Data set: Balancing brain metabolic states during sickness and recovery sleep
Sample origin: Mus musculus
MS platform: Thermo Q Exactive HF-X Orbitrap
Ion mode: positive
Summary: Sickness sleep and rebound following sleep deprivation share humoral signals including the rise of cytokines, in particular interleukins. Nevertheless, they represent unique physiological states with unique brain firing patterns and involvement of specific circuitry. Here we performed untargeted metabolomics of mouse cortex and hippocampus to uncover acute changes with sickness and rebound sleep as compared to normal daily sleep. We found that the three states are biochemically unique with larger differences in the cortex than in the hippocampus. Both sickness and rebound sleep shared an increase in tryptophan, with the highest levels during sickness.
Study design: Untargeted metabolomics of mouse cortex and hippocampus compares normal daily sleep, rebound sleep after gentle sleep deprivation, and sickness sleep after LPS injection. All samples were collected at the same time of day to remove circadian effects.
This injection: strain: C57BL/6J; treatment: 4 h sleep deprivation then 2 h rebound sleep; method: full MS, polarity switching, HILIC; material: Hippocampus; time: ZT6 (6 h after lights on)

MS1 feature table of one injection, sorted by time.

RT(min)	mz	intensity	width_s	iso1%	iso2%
13.42	212.0700	4.1e5	13	-	-
13.44	194.0844	4.1e6	28	-	-
13.44	130.0498	3.4e6	8	-	-
13.46	124.0968	2.3e6	64	-	-
13.46	252.1626	3.6e5	9	-	-
13.46	212.0893	3.5e5	21	-	-
13.50	130.0862	4.6e6	12	6	-
13.50	84.0807	2.1e6	11	-	-
13.50	323.0762	6.5e5	11	-	-
13.52	104.0705	6.3e6	15	-	-
13.52	155.1269	4.2e6	9	-	-
13.52	499.0399	2.5e6	11	10	-
13.52	675.0035	9.9e5	11	9	-
13.52	507.0543	7.1e5	12	-	-
13.52	130.1086	6.2e5	17	-	-
13.52	212.0891	4.6e5	18	-	-
13.52	212.1195	3.9e5	11	-	-
13.52	193.9925	3.4e5	33	-	-
13.52	194.0192	3.2e5	11	-	-
13.54	130.0498	3.0e6	16	-	-
13.54	137.1033	1.2e6	10	-	-
13.54	90.0945	7.3e5	10	-	-
13.54	850.9673	5.1e5	10	-	-
13.59	114.0661	5.0e6	12	-	-
13.59	217.1068	2.6e6	681	-	-
13.59	176.9915	5.0e5	6	-	-
13.59	212.0699	3.5e5	12	-	-
13.61	352.9467	4.1e5	56	-	-
13.61	193.9759	3.2e5	12	-	-
13.61	352.8808	2.8e5	11	-	-
13.65	147.1128	2.4e6	3	-	-
13.65	176.9511	7.2e5	9	-	-
13.67	136.0617	2.8e6	97	-	-
13.67	124.0869	1.7e6	18	-	-
13.67	122.0762	3.3e5	7	-	-
13.69	114.0661	5.1e6	11	-	-
13.69	194.0844	4.3e6	34	-	-
13.69	176.9901	8.4e5	10	-	-
13.69	130.5895	5.0e5	11	-	-
13.69	609.8596	3.8e5	10	-	-
13.69	260.1714	3.6e5	13	-	-
13.70	592.8333	2.5e6	10	-	-
13.70	768.7969	1.0e6	10	-	-
13.70	944.7611	3.8e5	10	-	-
13.70	212.0900	3.7e5	8	-	-
13.72	433.8960	2.4e6	10	-	-
13.72	274.9589	1.1e6	10	-	-
13.76	176.9666	8.2e5	19	-	-
13.78	175.1189	2.4e6	4	-	-
13.78	434.8911	4.2e5	9	-	-
13.80	417.8647	1.1e6	11	-	-
13.80	593.8280	3.8e5	9	-	-
13.82	176.9520	8.3e5	17	-	-
13.82	212.0699	3.8e5	16	-	-
13.82	193.9758	3.0e5	16	-	-
13.84	185.1271	4.7e6	4	-	-
13.84	124.0868	1.7e6	21	-	-
13.84	848.7631	7.7e5	10	-	-
13.85	513.8624	2.7e6	10	-	-
13.85	160.0756	1.6e6	31	-	-
13.85	98.9841	1.4e6	26	-	-
13.85	354.9251	1.4e6	10	-	-
13.85	689.8259	8.3e5	10	-	-
13.85	496.8359	3.7e5	9	-	-
13.85	164.0667	2.8e5	39	-	-
13.89	114.0661	4.9e6	6	-	-
13.89	135.1014	2.7e6	13	-	-
13.89	672.7993	5.9e5	11	-	-
13.89	177.1020	5.8e5	30	16	-
13.91	130.0498	3.0e6	21	-	-
13.93	176.9894	7.7e5	9	-	-
13.95	178.9752	1.4e6	121	-	-
13.95	176.9664	9.5e5	49	-	-
13.97	176.1159	4.6e5	13	-	-
13.97	130.0974	4.0e5	11	-	-
13.97	194.0190	3.0e5	13	-	-
13.98	184.1237	9.5e5	11	-	-
13.98	184.1301	4.4e5	11	-	-
13.98	194.0024	3.5e5	48	-	-
14.00	104.0705	5.0e6	6	-	-
14.02	122.0811	3.0e6	30	-	-
14.04	352.9225	4.5e5	53	-	-
14.04	212.0890	3.8e5	21	-	-
14.06	193.9927	3.3e5	21	-	-
14.06	193.9759	2.9e5	11	-	-
14.13	104.0705	5.1e6	8	-	-
14.13	124.0869	1.6e6	4	-	-
14.13	98.9841	1.4e6	25	-	-
14.13	176.9510	6.1e5	7	-	-
14.13	193.9926	3.5e5	22	-	-
14.15	114.0661	5.0e6	24	-	-
14.15	194.0200	3.1e5	10	-	-
14.15	352.9892	3.1e5	8	-	-
14.19	728.8061	8.5e5	111	-	-
14.21	124.0869	1.6e6	11	-	-
14.21	176.9912	6.2e5	6	-	-
14.23	104.0705	5.3e6	10	-	-
14.23	212.0694	3.7e5	8	-	-
14.23	352.8813	3.0e5	10	-	-
14.25	114.0661	5.0e6	25	-	-
14.25	130.0498	3.1e6	7	-	-
14.25	124.0967	2.0e6	15	-	-
14.25	193.9760	2.9e5	10	-	-
14.27	212.0892	4.1e5	22	-	-
14.30	352.9473	4.5e5	45	-	-
14.36	176.9918	3.6e5	7	-	-
14.38	130.0498	2.6e6	6	-	-
14.40	104.0705	5.3e6	15	-	-
14.40	132.1018	2.2e6	8	-	-
14.40	124.0868	1.4e6	7	-	-
14.40	193.9925	3.2e5	20	-	-
14.42	176.9510	6.8e5	7	-	-
14.43	176.9898	7.8e5	12	-	-
14.47	171.1126	2.6e6	13	-	-
14.49	352.9221	4.4e5	75	-	-
14.49	212.0893	3.9e5	35	-	-
14.49	193.9926	3.3e5	25	-	-
14.53	98.9840	1.2e6	6	-	-
14.55	217.9975	5.6e6	11	-	-
14.55	132.1018	2.4e6	17	-	-
14.55	176.9904	7.9e5	7	-	-
14.55	212.1200	3.6e5	15	-	-
14.55	194.0028	3.5e5	65	-	-
14.60	411.9172	4.0e5	119	-	-
14.62	176.9520	8.2e5	16	-	-
14.62	212.0893	4.1e5	39	-	-
14.62	352.8810	3.3e5	8	-	-
14.62	193.9758	3.1e5	8	-	-
14.64	176.9894	7.3e5	4	-	-
14.66	104.0705	4.8e6	4	-	-
14.66	194.0843	3.9e6	16	-	-
14.68	124.0869	1.4e6	10	-	-
14.68	352.9473	3.5e5	15	-	-
14.70	98.9841	1.3e6	9	-	-
14.73	552.8442	2.1e6	114	-	-
14.75	536.8841	6.5e5	110	-	-
14.77	114.0661	5.0e6	16	-	-
14.77	136.0617	2.8e6	16	-	-
14.77	171.1127	2.6e6	17	-	-
14.77	176.9675	7.6e5	9	-	-
14.77	352.9245	4.7e5	19	-	-
14.79	194.0843	4.2e6	12	-	-
14.79	132.1018	2.5e6	8	-	-
14.81	130.0498	3.0e6	6	-	-
14.81	176.9666	8.5e5	30	-	-
14.81	176.9533	6.2e5	7	-	-
14.81	352.9908	3.0e5	16	-	-
14.83	194.0206	2.7e5	7	-	-
14.85	124.0868	1.5e6	8	-	-
14.87	122.0810	2.9e6	106	-	-
14.88	217.9976	5.7e6	15	3	-
14.90	104.0705	5.4e6	8	-	-
14.90	135.1014	2.7e6	13	-	-
14.90	176.9900	7.4e5	10	-	-
14.92	132.1018	2.4e6	10	-	-
14.94	136.0617	2.7e6	26	-	-
14.96	217.9976	5.9e6	21	-	-
14.96	212.1008	4.1e5	36	-	-
14.96	212.0707	3.8e5	7	-	-
14.98	194.0844	4.3e6	19	-	-
15.02	124.0968	2.1e6	13	-	-
15.02	394.8908	8.6e5	121	-	-
15.03	176.9897	8.2e5	6	-	-
15.03	254.9481	4.3e5	176	-	-
15.03	212.1194	3.6e5	11	-	-
15.03	352.9871	3.1e5	19	-	-
15.05	176.9666	7.1e5	16	-	-
15.07	114.0661	4.8e6	7	-	-
15.07	86.0599	1.3e6	40	-	-
15.09	130.0498	3.2e6	5	-	-
15.09	136.0215	1.6e6	112	-	-
15.09	352.9474	4.5e5	37	-	-
15.11	124.0967	2.1e6	6	-	-
15.15	132.1018	2.4e6	19	-	-
15.17	124.0869	1.4e6	24	-	-
15.17	176.9666	8.7e5	24	-	-
15.17	212.0889	3.7e5	18	-	-
15.17	212.1212	2.8e5	7	-	-
15.18	98.9841	1.3e6	10	-	-
15.18	176.9524	7.7e5	6	-	-
15.18	212.0893	3.8e5	27	-	-
15.20	235.9660	5.5e5	290	-	-
15.20	236.9377	3.6e5	83	-	-
15.22	352.9245	4.6e5	16	-	-
15.24	176.9900	7.3e5	16	-	-
15.24	193.9926	3.1e5	79	-	-
15.28	128.1069	1.4e6	97	-	-
15.28	98.9841	1.3e6	14	-	-
15.30	130.0498	2.9e6	13	-	-
15.30	193.9759	2.9e5	31	-	-
15.32	176.9520	7.1e5	8	-	-
15.32	352.8808	3.1e5	20	-	-
15.35	217.9976	4.8e6	11	-	-
15.35	194.0844	4.0e6	16	-	-
15.35	136.0617	2.6e6	138	-	-
15.35	212.1194	3.4e5	11	-	-
15.37	114.0661	5.0e6	23	-	-
15.37	130.0498	2.9e6	25	-	-
15.41	104.0705	5.1e6	19	-	-
15.41	132.1018	2.3e6	9	-	-
